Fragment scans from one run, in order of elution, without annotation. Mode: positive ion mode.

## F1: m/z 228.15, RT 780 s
{"data": [[55.052,720],[57.070,519],[77.036,624],[77.038,646],[91.051,810],[91.054,809],[93.066,601],[93.070,977],[105.067,482],[119.082,457],[133.101,466],[203.143,999],[219.168,748],[219.172,962]]}

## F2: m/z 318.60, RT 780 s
{"data": [[74.089,547],[75.092,566],[75.095,999],[75.098,640],[76.100,874],[76.102,654],[88.074,510],[92.129,746],[106.086,503],[194.915,534],[315.040,614],[315.048,607],[316.325,510],[317.042,595]]}

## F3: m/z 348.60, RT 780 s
{"data": [[55.051,159],[69.067,131],[98.985,350],[164.917,299],[203.053,264],[210.109,169],[310.302,144],[326.972,145],[327.083,173],[328.323,999],[329.321,407],[336.248,283],[337.230,161],[346.310,149]]}

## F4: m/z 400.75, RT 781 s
{"data": [[164.921,243],[186.912,113],[197.201,645],[198.182,114],[198.198,87],[327.070,88],[327.083,88],[354.342,147],[372.352,147],[377.356,355],[378.357,145],[381.266,136],[395.362,999],[396.370,254]]}

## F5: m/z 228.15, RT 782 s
{"data": [[55.053,906],[77.037,999],[79.051,650],[79.053,926],[91.051,926],[91.055,690],[93.068,912],[93.072,899],[105.067,699],[119.085,592],[203.139,633],[203.143,736],[219.168,609],[219.174,863]]}

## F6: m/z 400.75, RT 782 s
{"data": [[164.921,425],[197.197,785],[197.201,792],[354.334,189],[372.350,214],[372.355,207],[377.353,526],[381.252,228],[381.257,260],[381.263,258],[395.362,999],[395.368,722],[396.359,196],[396.365,254]]}

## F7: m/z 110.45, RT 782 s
{"data": [[55.053,68],[58.064,999],[59.072,224],[62.927,211],[64.925,49],[65.037,61],[66.033,47],[67.053,68],[77.037,91],[79.052,37],[80.973,86],[91.054,49],[93.043,70],[93.047,35]]}

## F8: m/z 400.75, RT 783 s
{"data": [[164.915,381],[164.923,593],[197.197,790],[198.206,182],[327.076,201],[354.335,306],[372.339,194],[372.358,339],[377.345,399],[377.359,431],[381.266,320],[395.365,999],[396.362,224],[396.379,179]]}

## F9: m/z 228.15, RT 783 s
{"data": [[55.053,863],[77.036,803],[77.038,948],[79.052,651],[91.051,639],[91.054,778],[93.068,931],[93.070,999],[105.069,478],[119.048,470],[119.084,517],[119.087,494],[120.054,575],[121.100,466]]}

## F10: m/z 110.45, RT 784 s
{"data": [[55.053,91],[58.064,999],[59.071,284],[59.073,199],[62.929,221],[64.925,56],[64.927,58],[65.036,82],[67.053,67],[77.037,99],[80.971,96],[80.973,94],[91.053,54],[93.044,77]]}

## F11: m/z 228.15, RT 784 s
{"data": [[55.052,721],[57.067,556],[77.037,847],[79.052,886],[81.068,477],[91.053,868],[93.067,998],[93.070,999],[105.070,537],[119.082,525],[119.085,570],[121.063,517],[131.085,484],[205.157,484]]}

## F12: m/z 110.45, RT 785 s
{"data": [[55.052,95],[58.064,999],[59.072,276],[62.929,229],[64.924,49],[64.926,67],[65.037,58],[66.033,54],[67.052,54],[77.037,80],[79.052,59],[80.972,97],[91.053,53],[93.043,98]]}

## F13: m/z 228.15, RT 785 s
{"data": [[55.052,952],[55.055,999],[57.067,538],[77.036,589],[77.038,683],[79.051,682],[91.053,852],[91.055,548],[93.066,949],[93.069,992],[105.069,703],[107.084,581],[133.100,638],[205.157,752]]}

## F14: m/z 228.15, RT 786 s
{"data": [[55.052,934],[55.056,464],[57.068,748],[58.064,529],[77.037,999],[79.051,845],[81.068,472],[91.053,832],[93.069,978],[95.083,513],[105.070,500],[121.060,520],[165.051,486],[205.155,514]]}

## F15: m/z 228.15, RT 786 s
{"data": [[55.052,833],[57.068,572],[77.037,637],[77.040,658],[79.054,624],[81.067,621],[81.070,498],[91.051,789],[93.069,999],[93.072,580],[105.066,598],[105.070,564],[119.084,545],[121.063,522]]}

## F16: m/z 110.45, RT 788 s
{"data": [[55.052,85],[58.064,999],[59.072,307],[62.929,289],[64.924,71],[64.926,55],[65.036,79],[67.053,85],[77.037,79],[79.054,71],[80.972,97],[91.051,67],[93.042,81],[93.046,84]]}

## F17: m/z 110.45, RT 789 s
{"data": [[55.052,99],[58.064,999],[59.072,259],[62.926,177],[62.929,245],[64.924,63],[64.926,65],[65.036,70],[67.052,86],[77.037,68],[79.052,65],[80.973,100],[93.043,100],[93.046,66]]}

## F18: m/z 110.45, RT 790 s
{"data": [[55.051,66],[55.053,76],[58.064,999],[59.071,214],[62.927,213],[62.961,43],[64.925,52],[64.928,49],[65.037,80],[67.054,84],[77.037,79],[79.051,42],[80.973,75],[93.043,71]]}

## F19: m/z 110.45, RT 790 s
{"data": [[55.054,92],[58.064,999],[59.071,248],[62.928,245],[64.925,57],[65.037,73],[67.052,74],[67.054,52],[77.037,92],[79.051,64],[79.055,57],[80.971,110],[91.053,64],[93.043,103]]}

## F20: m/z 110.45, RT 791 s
{"data": [[51.022,60],[55.054,88],[58.064,999],[59.072,261],[62.928,245],[64.925,70],[65.036,72],[66.032,36],[67.052,71],[77.037,61],[79.052,48],[80.972,86],[91.051,61],[93.045,90]]}

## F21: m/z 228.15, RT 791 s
{"data": [[55.051,816],[55.054,663],[57.068,639],[77.038,867],[79.052,655],[79.055,450],[91.051,776],[91.054,615],[93.068,999],[105.069,490],[119.082,560],[119.085,565],[121.062,448],[133.097,500]]}

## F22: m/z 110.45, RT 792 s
{"data": [[51.021,54],[55.052,135],[58.064,999],[59.072,298],[62.928,284],[64.925,70],[65.037,81],[67.053,83],[77.037,105],[79.052,60],[80.972,149],[91.051,56],[93.042,81],[93.045,83]]}

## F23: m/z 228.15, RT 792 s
{"data": [[55.052,861],[57.068,533],[77.036,900],[77.038,784],[79.051,574],[79.054,503],[81.067,469],[91.053,985],[93.068,999],[105.033,523],[107.083,429],[119.082,556],[119.085,650],[133.098,438]]}

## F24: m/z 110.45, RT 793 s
{"data": [[55.054,112],[55.056,60],[58.064,999],[59.072,271],[62.928,261],[62.933,51],[64.926,69],[65.039,80],[67.053,65],[77.037,106],[79.054,96],[80.972,118],[91.051,64],[93.043,91]]}

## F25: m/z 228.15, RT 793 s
{"data": [[55.054,754],[57.068,469],[77.037,999],[79.051,484],[79.055,503],[81.068,488],[91.051,690],[91.055,782],[93.066,857],[93.069,725],[119.082,521],[119.085,595],[133.100,571],[155.072,486]]}

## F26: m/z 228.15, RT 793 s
{"data": [[55.054,818],[57.067,479],[77.036,999],[91.053,631],[93.066,566],[93.069,599],[105.033,772],[119.081,488],[119.084,587],[133.098,725],[155.067,492],[165.069,574],[175.145,516],[197.099,564]]}

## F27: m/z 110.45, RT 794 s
{"data": [[55.054,87],[55.056,59],[58.064,999],[59.071,214],[62.928,296],[64.926,65],[65.037,75],[67.052,95],[77.037,74],[79.052,74],[79.055,57],[80.972,123],[91.053,53],[93.045,86]]}

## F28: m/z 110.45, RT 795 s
{"data": [[55.053,111],[58.064,999],[59.072,268],[62.928,249],[64.925,66],[65.037,72],[67.051,70],[67.053,64],[77.036,86],[77.038,85],[80.971,105],[80.974,115],[91.053,68],[93.043,98]]}

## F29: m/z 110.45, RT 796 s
{"data": [[51.021,44],[55.053,111],[58.064,999],[59.072,265],[62.927,243],[64.925,55],[65.037,77],[67.053,94],[77.037,93],[79.054,46],[80.972,101],[91.053,63],[93.042,71],[93.045,69]]}

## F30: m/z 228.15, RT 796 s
{"data": [[55.053,818],[77.036,880],[77.038,999],[79.055,464],[81.070,490],[91.053,966],[91.055,632],[93.068,820],[105.031,839],[105.067,457],[107.048,498],[133.101,528],[157.087,500],[197.095,486]]}

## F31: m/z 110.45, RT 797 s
{"data": [[55.052,93],[58.064,999],[59.072,261],[62.927,238],[64.925,59],[65.036,73],[67.053,70],[77.036,66],[79.052,46],[79.055,47],[80.972,107],[91.053,56],[93.041,59],[93.045,85]]}

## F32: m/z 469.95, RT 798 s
{"data": [[142.941,142],[164.912,264],[164.915,567],[164.919,999],[164.926,322],[180.889,141],[180.895,144],[357.149,189],[443.206,212],[448.265,212],[448.274,315],[449.256,187],[449.276,150],[455.313,136]]}

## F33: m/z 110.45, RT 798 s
{"data": [[55.052,99],[55.055,68],[58.064,999],[59.072,216],[62.927,192],[64.926,58],[65.037,77],[67.053,71],[69.066,41],[77.037,70],[80.972,84],[91.053,47],[91.055,41],[93.043,78]]}

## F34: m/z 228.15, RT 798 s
{"data": [[55.052,999],[58.064,648],[77.035,555],[77.037,800],[77.040,690],[79.052,913],[91.051,957],[91.054,771],[93.065,496],[93.068,957],[105.067,627],[119.082,532],[119.085,528],[121.063,575]]}

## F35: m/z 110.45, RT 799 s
{"data": [[55.053,78],[58.064,999],[59.073,216],[62.927,267],[62.962,50],[64.925,54],[65.037,60],[67.052,57],[77.036,58],[77.038,66],[79.052,66],[80.972,90],[91.053,62],[93.043,71]]}

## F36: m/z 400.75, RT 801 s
{"data": [[98.982,182],[164.912,214],[164.921,451],[164.928,189],[255.224,739],[255.230,999],[255.242,275],[256.227,211],[256.232,211],[327.073,174],[372.344,254],[372.349,357],[372.363,213],[374.330,300]]}

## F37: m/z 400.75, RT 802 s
{"data": [[164.915,376],[164.921,389],[164.928,162],[255.233,999],[255.240,352],[255.246,231],[256.232,145],[256.243,151],[327.073,167],[327.078,177],[372.342,165],[374.316,145],[374.325,263],[374.333,175]]}

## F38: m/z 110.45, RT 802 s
{"data": [[55.054,116],[58.064,999],[59.072,291],[62.928,300],[64.925,62],[64.928,67],[65.037,72],[67.051,63],[67.053,83],[77.037,73],[80.972,112],[80.975,70],[91.053,64],[93.043,120]]}

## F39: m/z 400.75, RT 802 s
{"data": [[164.917,214],[164.923,224],[255.231,999],[256.228,82],[256.234,147],[306.852,97],[327.071,95],[372.344,152],[372.353,133],[372.358,113],[374.327,184],[374.333,196],[374.341,86],[387.096,87]]}

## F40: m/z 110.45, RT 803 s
{"data": [[55.053,99],[58.064,999],[59.072,237],[62.927,254],[64.926,84],[65.036,86],[67.051,67],[67.053,88],[77.036,86],[77.040,78],[79.054,80],[80.971,125],[91.054,59],[93.046,84]]}

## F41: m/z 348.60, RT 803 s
{"data": [[57.069,217],[70.062,203],[73.046,201],[98.985,582],[142.934,262],[149.093,196],[164.917,300],[203.053,344],[210.109,205],[320.252,193],[326.961,452],[327.083,220],[328.321,999],[337.245,273]]}

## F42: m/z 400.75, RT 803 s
{"data": [[164.914,255],[164.919,361],[164.926,110],[164.930,102],[255.231,999],[256.227,170],[256.232,233],[256.241,105],[327.076,165],[372.347,164],[374.319,121],[374.324,184],[374.333,149],[387.099,169]]}

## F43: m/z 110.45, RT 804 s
{"data": [[55.053,121],[58.064,999],[59.072,290],[62.927,301],[64.925,57],[65.037,90],[67.052,62],[67.054,76],[77.036,86],[79.052,80],[80.973,107],[91.053,64],[93.043,80],[93.046,76]]}

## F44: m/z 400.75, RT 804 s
{"data": [[164.915,229],[164.919,242],[164.923,238],[255.222,452],[255.226,819],[255.233,999],[255.240,478],[255.249,139],[256.234,196],[256.239,194],[256.243,171],[374.322,229],[387.099,154],[387.105,292]]}

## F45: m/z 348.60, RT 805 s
{"data": [[98.981,593],[98.985,317],[142.936,704],[164.919,482],[203.051,324],[203.055,310],[210.107,302],[327.073,289],[327.078,295],[328.311,316],[328.318,999],[328.323,828],[328.328,521],[329.324,410]]}

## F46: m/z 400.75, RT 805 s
{"data": [[164.917,424],[164.921,295],[255.219,211],[255.226,839],[255.231,999],[255.242,475],[256.234,229],[372.350,164],[372.355,194],[372.358,194],[374.322,237],[374.330,211],[387.099,292],[387.104,262]]}

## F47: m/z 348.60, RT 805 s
{"data": [[73.045,211],[98.981,841],[98.983,999],[142.931,168],[142.937,291],[154.118,177],[203.049,319],[327.070,257],[327.078,294],[327.088,170],[328.318,334],[328.326,354],[331.219,173],[337.232,156]]}

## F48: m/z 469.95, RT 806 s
{"data": [[149.019,165],[164.917,999],[164.921,813],[164.932,179],[180.891,190],[180.895,187],[355.149,315],[355.157,309],[441.293,239],[441.302,167],[441.807,164],[448.277,190],[455.316,191],[458.362,219]]}

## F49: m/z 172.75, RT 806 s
{"data": [[55.052,707],[62.926,432],[62.929,405],[67.053,999],[70.062,368],[77.037,363],[81.068,366],[91.050,258],[91.053,430],[95.081,261],[95.084,291],[107.046,324],[109.100,289],[135.042,451]]}

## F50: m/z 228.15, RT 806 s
{"data": [[55.051,766],[55.054,999],[57.068,457],[59.047,619],[59.049,491],[67.051,459],[77.037,948],[79.054,769],[83.048,646],[91.051,749],[93.068,774],[98.982,547],[105.069,535],[165.053,451]]}

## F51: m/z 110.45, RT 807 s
{"data": [[55.052,78],[58.064,999],[59.072,237],[62.928,278],[64.925,63],[65.037,54],[67.052,57],[77.036,87],[77.038,65],[79.055,59],[80.970,55],[80.972,84],[91.053,61],[93.042,85]]}

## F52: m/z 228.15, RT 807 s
{"data": [[55.051,737],[55.054,766],[57.068,624],[58.066,452],[67.054,439],[67.057,465],[77.035,582],[77.038,999],[79.052,604],[91.053,852],[93.069,940],[105.067,554],[121.099,440],[155.069,526]]}

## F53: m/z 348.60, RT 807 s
{"data": [[57.067,264],[73.044,265],[98.983,604],[142.936,999],[164.917,334],[185.042,213],[186.907,220],[203.051,402],[210.111,319],[326.967,397],[327.078,557],[328.316,414],[331.214,192],[337.230,217]]}

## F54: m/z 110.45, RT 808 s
{"data": [[55.054,121],[58.064,999],[59.072,262],[62.928,216],[64.925,80],[65.036,81],[65.038,74],[67.051,60],[67.053,64],[77.037,87],[79.052,67],[80.973,89],[91.053,74],[93.042,77]]}

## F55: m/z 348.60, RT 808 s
{"data": [[98.981,999],[98.985,500],[142.938,799],[164.917,455],[203.049,431],[203.055,359],[210.113,332],[326.964,385],[327.073,334],[327.083,365],[328.311,343],[328.321,546],[328.331,419],[329.321,359]]}

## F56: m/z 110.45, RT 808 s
{"data": [[55.052,110],[58.064,999],[59.072,258],[59.075,75],[62.928,225],[64.925,59],[65.036,63],[65.039,76],[67.053,79],[77.035,64],[77.037,85],[79.054,57],[80.971,90],[93.042,65]]}

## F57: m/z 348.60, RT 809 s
{"data": [[98.979,614],[98.982,999],[142.934,619],[142.938,717],[164.917,622],[164.921,382],[164.928,408],[203.051,525],[327.073,470],[327.081,650],[327.086,354],[328.321,366],[328.329,435],[337.233,382]]}

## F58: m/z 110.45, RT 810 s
{"data": [[51.022,57],[55.054,118],[58.064,999],[59.072,252],[62.929,231],[64.925,58],[65.036,67],[67.053,82],[77.037,97],[79.051,52],[79.054,67],[80.971,96],[91.053,71],[93.043,81]]}

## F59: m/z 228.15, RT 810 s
{"data": [[55.051,810],[55.054,942],[55.056,445],[57.069,647],[67.052,517],[77.037,827],[79.052,597],[91.054,937],[93.069,999],[93.072,594],[105.064,464],[105.067,642],[107.046,533],[215.124,478]]}

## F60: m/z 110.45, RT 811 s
{"data": [[55.054,135],[58.064,999],[59.073,284],[62.928,266],[64.924,54],[64.928,54],[65.037,85],[67.053,92],[77.038,93],[79.052,66],[80.970,84],[80.973,87],[91.053,63],[93.042,71]]}

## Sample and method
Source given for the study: Water
Preparation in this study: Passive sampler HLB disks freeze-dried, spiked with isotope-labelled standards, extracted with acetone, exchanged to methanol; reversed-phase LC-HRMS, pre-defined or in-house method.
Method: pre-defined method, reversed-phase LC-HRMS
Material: drinking water passive sampler extract
